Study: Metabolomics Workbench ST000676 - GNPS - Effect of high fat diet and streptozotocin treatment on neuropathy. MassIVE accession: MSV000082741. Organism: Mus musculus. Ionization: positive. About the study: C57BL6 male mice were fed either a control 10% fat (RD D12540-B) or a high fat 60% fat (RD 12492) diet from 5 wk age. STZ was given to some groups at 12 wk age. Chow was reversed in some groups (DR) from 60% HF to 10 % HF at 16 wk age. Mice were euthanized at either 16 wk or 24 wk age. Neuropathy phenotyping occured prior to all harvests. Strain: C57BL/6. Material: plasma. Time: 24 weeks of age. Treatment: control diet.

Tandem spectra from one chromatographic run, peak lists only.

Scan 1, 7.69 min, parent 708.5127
(439.1741 m/z, 1) (495.2636 m/z, 1) (495.2821 m/z, 4) (551.3221 m/z, 10) (551.3363 m/z, 4) (565.5616 m/z, 2) (566.5556 m/z, 2) (566.5796 m/z, 3) (567.5648 m/z, 30) (593.5196 m/z, 7) (607.3714 m/z, 4) (607.4004 m/z, 15) (663.4529 m/z, 31) (663.5179 m/z, 2) (667.2478 m/z, 2) (691.5092 m/z, 6) (691.5976 m/z, 2) (708.5186 m/z, 100)

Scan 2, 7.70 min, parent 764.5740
(101.1068 m/z, 1) (102.1280 m/z, 7) (184.0728 m/z, 1) (327.2912 m/z, 1) (439.1990 m/z, 1) (495.2726 m/z, 1) (551.3262 m/z, 1) (579.5373 m/z, 26) (607.3901 m/z, 2) (623.5816 m/z, 3) (663.4525 m/z, 11) (762.1133 m/z, 1) (764.5703 m/z, 100)

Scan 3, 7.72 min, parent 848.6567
(184.0724 m/z, 13) (776.6067 m/z, 1) (789.6690 m/z, 1) (790.6331 m/z, 54) (848.6589 m/z, 100)

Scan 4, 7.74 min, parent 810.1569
(146.9801 m/z, 3) (184.0736 m/z, 11) (626.5840 m/z, 79) (627.5872 m/z, 37) (750.5784 m/z, 100) (751.5758 m/z, 95) (807.0665 m/z, 2) (810.1599 m/z, 11)

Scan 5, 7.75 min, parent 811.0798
(184.0728 m/z, 6) (626.5836 m/z, 8) (627.5898 m/z, 59) (628.5964 m/z, 4) (750.5820 m/z, 12) (751.5830 m/z, 100) (752.5870 m/z, 8) (787.6758 m/z, 2) (808.0594 m/z, 2) (808.5814 m/z, 2)

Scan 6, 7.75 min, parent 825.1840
(125.0000 m/z, 2) (184.0723 m/z, 100) (185.0751 m/z, 7) (652.6002 m/z, 11) (653.5938 m/z, 5) (653.6200 m/z, 2) (766.5312 m/z, 3) (766.5690 m/z, 8) (776.5876 m/z, 15) (777.5940 m/z, 11) (780.5754 m/z, 2) (809.6511 m/z, 13) (810.6407 m/z, 5) (810.6656 m/z, 7) (811.6454 m/z, 4) (812.6573 m/z, 3) (813.6902 m/z, 95) (814.6296 m/z, 3) (814.6926 m/z, 77) (819.6537 m/z, 4) (820.1588 m/z, 5)

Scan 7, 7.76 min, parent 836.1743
(652.6008 m/z, 57) (653.6034 m/z, 45) (776.5941 m/z, 78) (777.5973 m/z, 100) (836.1664 m/z, 12)

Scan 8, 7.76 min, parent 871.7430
(184.0729 m/z, 12) (813.6867 m/z, 100) (871.7418 m/z, 25)

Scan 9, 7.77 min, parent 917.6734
(652.5979 m/z, 5) (776.5935 m/z, 15) (816.6514 m/z, 7) (817.6555 m/z, 1) (835.6673 m/z, 80) (917.6728 m/z, 100)

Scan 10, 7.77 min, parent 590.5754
(71.0905 m/z, 1) (89.0607 m/z, 2) (133.0849 m/z, 4) (151.0949 m/z, 1) (177.1113 m/z, 1) (195.1219 m/z, 15) (250.2626 m/z, 1) (291.2428 m/z, 1) (310.3170 m/z, 1) (312.3217 m/z, 1) (377.3262 m/z, 2) (391.3392 m/z, 1) (391.3548 m/z, 1) (427.3007 m/z, 1) (549.4203 m/z, 2) (573.3936 m/z, 3) (573.4188 m/z, 1) (590.5717 m/z, 100)

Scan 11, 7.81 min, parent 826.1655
(184.0724 m/z, 100) (185.0747 m/z, 8) (219.1744 m/z, 3) (628.5963 m/z, 6) (646.6160 m/z, 6) (652.6185 m/z, 3) (655.5721 m/z, 6) (767.4899 m/z, 3) (767.5729 m/z, 4) (776.5927 m/z, 4) (776.6191 m/z, 5) (779.5385 m/z, 3) (779.5826 m/z, 4) (783.5160 m/z, 8) (783.5519 m/z, 5) (808.6679 m/z, 18) (809.6465 m/z, 3) (810.6413 m/z, 3) (812.6078 m/z, 4) (813.6829 m/z, 28) (813.7275 m/z, 3) (815.6848 m/z, 3) (816.6495 m/z, 38) (817.6495 m/z, 5)

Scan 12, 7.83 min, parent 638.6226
(59.0597 m/z, 6) (121.1008 m/z, 3) (184.0705 m/z, 2) (223.0556 m/z, 4) (264.2655 m/z, 12) (279.0999 m/z, 2) (279.1187 m/z, 2) (282.2762 m/z, 9) (283.2503 m/z, 4) (311.3013 m/z, 5) (313.2567 m/z, 4) (315.2834 m/z, 2) (337.2847 m/z, 5) (338.2811 m/z, 8) (339.2796 m/z, 3) (339.2939 m/z, 2) (340.2982 m/z, 5) (341.2921 m/z, 2) (341.3031 m/z, 6) (453.1407 m/z, 5) (509.1916 m/z, 41) (565.2477 m/z, 10) (565.2589 m/z, 9) (565.2727 m/z, 7) (580.5110 m/z, 4) (584.5614 m/z, 1) (603.5005 m/z, 6) (603.5331 m/z, 10) (603.5546 m/z, 18) (620.5643 m/z, 3) (620.5986 m/z, 73) (621.3088 m/z, 100) (621.3376 m/z, 19) (621.5110 m/z, 2) (621.5403 m/z, 5) (636.5908 m/z, 2)
